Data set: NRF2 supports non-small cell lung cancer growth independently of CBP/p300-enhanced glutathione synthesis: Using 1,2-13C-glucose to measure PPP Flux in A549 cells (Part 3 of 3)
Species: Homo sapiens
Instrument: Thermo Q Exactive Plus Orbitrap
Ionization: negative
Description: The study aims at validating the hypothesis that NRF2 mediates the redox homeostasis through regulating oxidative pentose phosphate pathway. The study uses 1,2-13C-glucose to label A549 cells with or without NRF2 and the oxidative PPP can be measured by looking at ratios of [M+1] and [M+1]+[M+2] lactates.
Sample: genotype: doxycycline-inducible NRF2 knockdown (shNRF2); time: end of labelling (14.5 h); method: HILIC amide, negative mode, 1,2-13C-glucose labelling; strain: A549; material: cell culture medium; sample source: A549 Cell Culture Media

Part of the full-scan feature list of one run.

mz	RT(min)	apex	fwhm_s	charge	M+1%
333.092	2.99	1.1e5	4	-	-
248.850	2.99	1.6e5	1	-	-
127.000	3.00	1.1e6	4	-	-
125.899	3.00	1.6e5	5	-	-
116.968	3.00	2.0e5	7	-	-
247.013	3.00	1.8e5	15	-	-
350.861	3.00	3.7e5	39	1	28
307.112	3.00	3.4e5	3	1	15
116.923	3.00	1.8e5	5	-	-
110.035	3.00	1.4e5	14	-	-
60.019	3.01	2.4e5	2	-	-
116.886	3.01	1.8e5	2	-	-
248.844	3.01	1.8e5	2	-	-
227.059	3.01	9.2e4	11	-	-
238.950	3.01	9.2e4	20	-	-
425.124	3.02	1.4e5	67	-	-
125.899	3.02	1.7e5	3	-	-
99.925	3.03	3.2e5	4	-	-
248.986	3.03	2.5e5	4	-	-
118.932	3.04	2.4e5	44	-	-
134.046	3.04	9.0e5	5	-	-
348.043	3.04	1.4e5	27	-	-
156.048	3.04	1.3e5	2	-	-
116.887	3.05	2.0e5	3	-	-
61.972	3.05	1.3e5	3	-	-
88.996	3.05	1.1e5	2	-	-
158.055	3.05	1.0e5	2	-	-
100.932	3.05	5.8e5	18	-	-
159.058	3.05	3.4e5	2	-	-
157.051	3.05	1.9e5	2	-	-
181.013	3.05	9.0e4	3	-	-
116.923	3.06	1.8e5	6	-	-
99.924	3.06	2.8e5	2	-	-
270.889	3.06	1.2e5	44	-	-
89.051	3.06	9.6e4	3	-	-
290.894	3.07	1.7e5	20	-	-
274.881	3.08	2.2e5	50	-	-
243.062	3.08	1.5e5	3	-	-
144.066	3.08	9.9e4	3	-	-
134.046	3.09	8.8e5	2	-	-
